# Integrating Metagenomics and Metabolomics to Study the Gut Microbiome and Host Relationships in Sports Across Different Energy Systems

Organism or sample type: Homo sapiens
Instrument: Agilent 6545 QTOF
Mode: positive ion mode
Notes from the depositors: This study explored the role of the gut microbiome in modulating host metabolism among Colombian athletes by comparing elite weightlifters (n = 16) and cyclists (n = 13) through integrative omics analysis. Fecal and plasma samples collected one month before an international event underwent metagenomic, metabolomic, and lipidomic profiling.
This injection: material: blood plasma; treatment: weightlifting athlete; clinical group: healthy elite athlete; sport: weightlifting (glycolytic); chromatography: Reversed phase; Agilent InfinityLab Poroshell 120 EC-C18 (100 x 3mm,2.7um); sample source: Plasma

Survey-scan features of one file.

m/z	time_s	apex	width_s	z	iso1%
865.524	1067	2.3e3	30	-	-
854.625	1067	1.6e3	4	-	-
846.634	1067	1.6e3	5	-	-
741.529	1067	1.5e3	11	-	-
757.619	1068	6.0e3	36	-	-
872.541	1068	3.3e3	21	-	-
659.480	1068	2.9e3	7	-	-
740.560	1068	2.7e3	15	-	-
826.597	1068	2.2e3	24	-	-
728.563	1068	2.1e3	9	-	-
706.583	1068	2.1e3	29	-	-
660.487	1068	2.1e3	4	-	-
847.543	1068	1.8e3	8	-	-
627.535	1068	1.7e3	16	-	-
635.464	1069	8.7e3	17	1	45
823.541	1069	5.1e3	26	-	-
824.617	1069	3.4e3	10	-	-
723.541	1069	2.3e3	25	-	-
874.554	1069	2.1e3	14	-	-
798.540	1070	8.2e3	28	-	-
263.238	1070	8.1e3	11	-	-
312.327	1070	6.1e3	7	-	-
706.539	1070	4.1e3	27	-	-
429.089	1070	3.7e3	15	-	-
755.543	1070	3.5e3	58	-	-
826.553	1070	3.0e3	16	-	-
111.117	1070	2.6e3	8	-	-
720.587	1070	2.6e3	28	-	-
779.575	1070	2.5e3	8	-	-
147.117	1070	2.5e3	9	-	-
733.593	1070	2.3e3	7	-	-
823.607	1070	2.1e3	5	-	-
81.070	1070	2.0e3	7	-	-
794.060	1070	1.9e3	13	-	-
317.270	1071	6.8e3	8	-	-
299.259	1071	6.8e3	9	-	-
816.642	1071	3.3e3	20	-	-
135.117	1071	3.2e3	11	-	-
800.670	1071	2.6e3	49	-	-
753.593	1071	2.3e3	11	-	-
740.554	1071	2.2e3	10	-	-
764.617	1071	2.0e3	7	-	-
614.537	1072	5.2e3	6	-	-
245.227	1072	3.0e3	9	-	-
117.091	1072	2.7e3	17	-	-
801.681	1072	2.2e3	19	-	-
750.604	1072	2.2e3	9	-	-
924.496	1072	1.9e3	24	-	-
445.120	1073	8.6e3	8	1	39
702.215	1073	8.0e3	8	-	-
637.469	1073	6.6e3	7	2	87
754.540	1073	6.1e3	56	-	-
87.937	1073	6.0e3	18	-	-
799.539	1073	5.1e3	30	1	78
704.213	1073	4.9e3	7	1	49
89.060	1073	3.4e3	120	-	-
707.543	1073	2.1e3	24	-	-
304.319	1073	1.8e3	6	-	-
734.611	1073	1.6e3	11	-	-
703.216	1074	6.0e3	6	-	-
653.429	1074	5.3e3	11	1	52
59.931	1074	5.0e3	22	-	-
861.500	1074	4.8e3	19	-	-
90.933	1074	2.8e3	23	-	-
728.526	1074	2.4e3	12	-	-
952.482	1074	1.8e3	14	-	-
861.546	1074	1.6e3	9	-	-
888.518	1075	5.0e3	20	1	64
812.543	1075	4.1e3	16	2	68
79.938	1075	3.0e3	17	-	-
838.683	1075	2.3e3	11	-	-
1034.428	1075	2.3e3	12	-	-
812.034	1075	2.1e3	19	-	-
722.583	1075	2.0e3	20	-	-
867.505	1075	1.6e3	16	-	-
59.049	1076	4.6e3	23	-	-
361.168	1076	2.2e3	18	-	-
767.654	1076	2.0e3	4	-	-
862.501	1077	5.9e3	18	1	54
252.858	1077	4.9e3	12	-	-
800.034	1077	3.0e3	17	1	80
506.361	1077	2.8e3	25	-	-
91.940	1077	2.7e3	13	-	-
801.542	1077	2.7e3	25	-	-
1032.428	1077	2.3e3	9	-	-
324.792	1077	2.3e3	8	-	-
340.350	1077	2.3e3	21	-	-
101.949	1077	2.3e3	24	-	-
326.787	1077	2.2e3	8	-	-
870.513	1077	2.2e3	18	-	-
873.499	1077	2.1e3	7	-	-
147.860	1077	2.1e3	7	-	-
747.596	1078	4.2e3	11	-	-
149.876	1078	3.1e3	11	-	-
148.868	1078	2.4e3	10	-	-
1010.427	1078	2.2e3	16	-	-
910.511	1078	1.9e3	22	-	-
878.486	1078	1.7e3	9	-	-
1008.427	1078	1.7e3	9	-	-
250.863	1079	6.2e3	13	-	-
337.167	1079	3.7e3	15	-	-
99.968	1079	3.1e3	22	-	-
799.030	1079	2.9e3	17	-	-
764.520	1079	2.6e3	9	-	-
814.046	1079	2.3e3	10	-	-
874.503	1079	2.3e3	15	-	-
177.112	1079	2.1e3	13	-	-
629.380	1079	2.1e3	20	-	-
811.029	1079	2.1e3	15	-	-
1036.439	1079	1.9e3	5	-	-
599.505	1079	1.8e3	26	-	-
84.946	1080	6.3e3	24	-	-
585.375	1080	2.2e3	25	-	-
504.345	1080	2.1e3	23	-	-
800.608	1080	2.1e3	12	-	-
899.498	1080	2.0e3	23	-	-
575.505	1080	2.0e3	17	-	-
715.575	1080	1.8e3	24	-	-
891.524	1080	1.6e3	8	-	-
734.604	1080	1.5e3	9	-	-
150.863	1080	1.4e3	8	-	-
118.967	1081	4.1e3	22	-	-
151.871	1081	2.2e3	8	-	-
62.929	1081	2.1e3	42	-	-
104.953	1081	1.9e3	6	-	-
801.682	1081	1.7e3	8	-	-
117.959	1081	1.5e3	28	-	-
352.340	1081	1.4e3	21	-	-
675.544	1081	1.4e3	17	-	-
865.522	1081	1.3e3	15	-	-
102.955	1082	4.4e3	22	-	-
115.964	1082	3.4e3	23	-	-
774.633	1082	2.7e3	10	-	-
137.964	1082	1.9e3	44	-	-
526.330	1082	1.7e3	16	-	-
879.488	1082	1.5e3	17	-	-
98.972	1083	6.0e3	15	-	-
75.962	1083	2.7e3	26	-	-
107.049	1083	2.3e3	44	-	-
744.674	1083	2.2e3	9	-	-
791.621	1083	2.1e3	9	-	-
706.588	1083	1.9e3	14	-	-
878.499	1083	1.7e3	15	-	-
952.493	1083	1.5e3	6	-	-
479.334	1084	3.4e3	25	-	-
859.499	1084	2.7e3	21	-	-
75.954	1084	2.7e3	26	-	-
215.889	1084	2.5e3	16	-	-
888.560	1084	2.0e3	13	-	-
719.583	1084	1.6e3	7	-	-
559.473	1084	1.5e3	15	-	-
478.371	1084	1.3e3	17	-	-
502.330	1085	3.1e3	20	-	-
114.956	1085	2.2e3	9	-	-
922.462	1085	2.0e3	14	-	-
149.060	1085	1.7e3	19	-	-
905.512	1085	1.7e3	14	-	-
661.530	1086	2.5e3	15	-	-
95.086	1086	1.9e3	4	-	-
850.546	1086	1.9e3	11	-	-
95.952	1086	1.6e3	28	-	-
880.537	1086	1.2e3	8	-	-
840.487	1087	2.3e3	20	-	-
102.091	1087	2.2e3	14	-	-
103.955	1087	2.0e3	26	-	-
243.884	1087	1.7e3	21	-	-
864.488	1088	3.6e3	16	-	-
74.938	1088	3.6e3	25	-	-
68.982	1088	3.5e3	14	-	-
93.956	1088	3.3e3	22	-	-
406.329	1088	2.1e3	16	-	-
866.505	1088	1.8e3	15	-	-
101.958	1088	1.5e3	6	-	-
874.468	1088	1.3e3	13	-	-
869.522	1088	1.3e3	13	-	-
279.232	1089	2.4e3	14	-	-
121.101	1089	2.1e3	22	-	-
485.359	1090	2.1e3	26	-	-
119.087	1090	1.6e3	25	-	-
76.933	1090	1.3e3	14	-	-
571.430	1091	5.0e3	13	2	77
595.494	1091	2.8e3	19	-	-
865.495	1091	2.6e3	23	1	83
99.935	1091	1.8e3	13	-	-
747.610	1091	1.7e3	10	-	-
73.930	1091	1.6e3	7	-	-
877.482	1091	1.5e3	6	-	-
281.266	1091	1.3e3	12	-	-
161.133	1091	1.3e3	9	-	-
150.112	1091	1.2e3	11	-	-
76.943	1092	2.5e3	12	-	-
253.253	1092	2.2e3	14	-	-
284.296	1092	2.1e3	17	-	-
97.101	1092	1.5e3	20	-	-
77.039	1092	1.3e3	17	-	-
224.128	1093	3.9e3	27	-	-
617.477	1093	2.4e3	12	-	-
410.762	1093	1.5e3	14	-	-
245.227	1093	1.4e3	6	-	-
628.542	1093	1.4e3	7	-	-
84.938	1094	2.8e3	39	-	-
317.270	1094	2.0e3	9	-	-
572.433	1094	1.9e3	14	-	-
123.117	1094	1.8e3	18	-	-
184.885	1094	1.6e3	22	-	-
67.998	1094	1.6e3	17	-	-
781.595	1094	1.3e3	9	-	-
299.258	1095	2.9e3	11	-	-
575.468	1095	2.4e3	12	1	47
75.936	1095	2.1e3	15	-	-
105.070	1095	1.5e3	17	-	-
71.940	1096	7.7e3	83	-	-
80.940	1096	3.8e3	33	-	-
868.528	1096	1.3e3	9	-	-
67.935	1097	2.9e3	23	-	-
86.943	1097	2.3e3	11	-	-
111.117	1097	1.7e3	9	-	-
780.589	1097	1.6e3	10	-	-
319.195	1097	1.5e3	12	-	-
907.434	1098	1.8e3	10	-	-
110.914	1098	1.4e3	10	-	-
57.070	1098	1.2e3	7	-	-
96.938	1099	3.5e3	33	-	-
140.951	1099	2.7e3	28	-	-
200.858	1099	1.2e3	13	-	-
117.935	1100	5.4e3	102	-	-
156.890	1100	2.8e3	13	-	-
101.940	1100	2.6e3	42	-	-
101.958	1100	1.3e3	11	-	-
122.054	1101	1.6e3	23	-	-
549.918	1101	1.2e3	15	-	-
908.441	1102	1.5e3	7	-	-
83.930	1102	2.1e3	25	-	-
883.435	1102	1.9e3	15	1	40
909.436	1102	1.7e3	13	1	42
886.528	1102	1.3e3	9	1	45
243.006	1103	2.3e3	18	-	-
549.416	1103	1.6e3	25	-	-
100.967	1103	1.4e3	14	-	-
746.596	1103	1.3e3	7	-	-
911.457	1103	1.2e3	9	-	-
302.019	1104	5.8e3	22	1	25
112.100	1104	2.8e3	11	-	-
102.947	1104	2.8e3	36	-	-
229.999	1104	1.2e3	10	-	-
99.925	1105	3.0e3	42	-	-
108.914	1105	1.2e3	54	-	-
222.113	1106	1.5e3	22	-	-
346.009	1107	2.8e3	15	-	-
80.993	1107	1.6e3	22	-	-
72.946	1108	3.3e3	10	-	-
98.972	1109	1.4e3	25	-	-
77.039	1110	1.4e3	14	-	-
98.951	1113	1.9e3	24	-	-
71.950	1114	2.0e3	18	-	-
72.954	1116	6.1e3	18	-	-
400.937	1118	1.3e3	23	-	-
189.865	1123	1.3e3	15	-	-
73.938	1124	3.5e3	16	-	-
409.789	1129	1.4e3	18	-	-
296.808	1132	2.0e3	6	-	-
307.799	1133	1.5e3	25	-	-
262.857	1134	1.7e3	31	-	-
471.795	1134	1.4e3	39	-	-
451.789	1135	3.4e3	37	-	-
319.796	1135	1.2e3	10	-	-
90.974	1137	2.0e3	21	-	-
442.841	1137	1.3e3	26	-	-
99.976	1138	3.1e3	16	-	-
379.784	1138	1.6e3	33	-	-
70.950	1138	1.4e3	14	-	-
597.644	1138	1.3e3	34	-	-
330.846	1138	1.2e3	25	-	-
235.870	1139	4.3e3	60	-	-
480.716	1139	2.4e3	33	-	-
424.831	1139	2.2e3	40	1	25
406.791	1139	2.1e3	32	1	35
89.950	1139	2.0e3	92	-	-
379.834	1139	1.6e3	29	-	-
525.714	1139	1.6e3	39	-	-
74.945	1140	1.3e3	16	-	-
251.810	1141	2.1e3	22	-	-
126.955	1141	1.4e3	32	-	-
68.943	1141	1.2e3	5	-	-
408.787	1142	7.5e3	43	-	-
106.953	1142	1.3e3	18	-	-
160.862	1143	1.7e3	49	-	-
113.974	1143	1.4e3	18	-	-
318.791	1144	8.6e3	56	-	-
312.802	1144	2.7e3	8	-	-
124.956	1144	1.6e3	6	-	-
364.791	1144	1.6e3	30	-	-
131.974	1144	1.6e3	14	-	-
177.864	1145	4.5e3	56	-	-
69.934	1145	3.0e3	15	-	-
196.883	1145	2.9e3	57	-	-
87.944	1145	2.8e3	51	-	-
361.794	1145	2.0e3	32	-	-
167.917	1145	1.4e3	7	-	-
363.812	1145	1.3e3	11	-	-
118.943	1146	4.9e3	72	-	-
74.953	1147	2.1e3	23	-	-
217.859	1148	2.1e3	39	-	-
96.961	1148	2.1e3	53	-	-
143.859	1149	2.0e3	12	-	-
93.956	1149	1.6e3	21	-	-
512.821	1149	1.3e3	33	-	-
150.927	1150	1.8e3	7	-	-
294.792	1150	1.2e3	46	-	-
128.951	1152	7.8e3	76	-	-
89.959	1152	1.5e3	87	-	-
671.643	1152	1.4e3	25	-	-
115.962	1153	1.3e3	25	-	-
130.966	1155	4.4e3	47	-	-
100.932	1155	3.2e3	65	-	-
88.982	1155	1.3e3	25	-	-
105.963	1156	1.3e3	79	-	-
170.867	1160	1.6e3	18	-	-
453.729	1160	1.4e3	4	-	-
190.887	1160	1.3e3	16	-	-
334.836	1161	2.2e3	47	-	-
284.807	1161	1.5e3	18	-	-
74.936	1162	2.2e3	29	-	-
316.796	1162	1.8e3	60	-	-
216.872	1162	1.3e3	27	-	-
247.864	1162	1.2e3	12	-	-
197.890	1163	2.0e3	28	-	-
105.954	1164	2.7e3	81	-	-
97.933	1164	2.6e3	11	-	-
188.877	1164	2.3e3	25	-	-
70.958	1164	2.2e3	33	-	-
180.887	1164	2.0e3	20	-	-
114.966	1164	1.9e3	31	-	-
105.945	1165	2.7e3	78	-	-
101.948	1165	1.9e3	34	-	-
312.800	1165	1.7e3	17	-	-
118.967	1165	1.6e3	23	-	-
141.958	1165	1.5e3	26	-	-
435.719	1165	1.5e3	14	-	-
125.927	1165	1.3e3	24	-	-
100.948	1166	4.4e3	55	-	-
208.883	1166	4.2e3	25	-	-
91.955	1166	4.0e3	33	-	-
106.962	1166	1.3e3	58	-	-
269.819	1166	1.2e3	25	-	-
218.867	1167	7.2e3	31	-	-
178.922	1167	2.3e3	24	-	-
319.794	1167	1.5e3	65	-	-
101.950	1167	1.2e3	5	-	-
264.872	1167	1.2e3	5	-	-
236.877	1168	1.5e3	27	-	-
162.877	1169	4.1e3	56	-	-
206.916	1169	3.6e3	32	-	-
144.867	1169	2.3e3	40	-	-
613.639	1169	1.3e3	26	-	-
334.785	1169	1.2e3	15	-	-
179.880	1170	6.4e3	61	-	-
161.870	1170	5.6e3	53	-	-
109.943	1170	1.9e3	16	-	-
114.935	1170	1.2e3	14	-	-
97.953	1171	7.4e3	54	-	-
178.872	1171	3.8e3	51	-	-
53.939	1171	1.7e3	30	-	-
202.872	1171	1.7e3	44	-	-
453.728	1171	1.3e3	15	-	-
88.952	1172	7.0e3	58	-	-
56.942	1172	5.3e3	38	-	-
88.942	1172	3.7e3	41	-	-
86.937	1172	3.7e3	37	-	-
312.804	1172	2.0e3	10	-	-
177.883	1172	1.8e3	13	-	-
244.866	1172	1.8e3	28	-	-
246.879	1172	1.8e3	9	-	-
55.949	1172	1.5e3	70	-	-
496.711	1172	1.4e3	19	-	-
568.641	1172	1.3e3	7	-	-
90.966	1173	5.4e3	70	-	-
73.954	1173	3.7e3	80	-	-
111.968	1173	2.1e3	14	-	-
74.945	1173	1.7e3	33	-	-
230.890	1173	1.4e3	5	-	-
98.971	1173	1.3e3	44	-	-
73.938	1174	7.9e3	51	-	-
103.939	1174	2.3e3	31	-	-
91.948	1174	2.2e3	41	-	-
113.974	1174	2.0e3	24	-	-
70.951	1174	1.9e3	28	-	-
113.984	1174	1.6e3	59	-	-
83.940	1174	1.5e3	16	-	-
121.064	1174	1.4e3	37	-	-
87.924	1175	8.4e3	73	-	-
509.719	1175	4.0e3	32	-	-
86.945	1175	1.8e3	8	-	-
102.955	1175	1.5e3	22	-	-
59.930	1175	1.4e3	14	-	-
324.801	1175	1.4e3	46	-	-
106.953	1175	1.3e3	40	-	-
190.899	1175	1.3e3	48	-	-
172.862	1176	7.7e3	51	-	-
115.943	1176	4.0e3	39	-	-
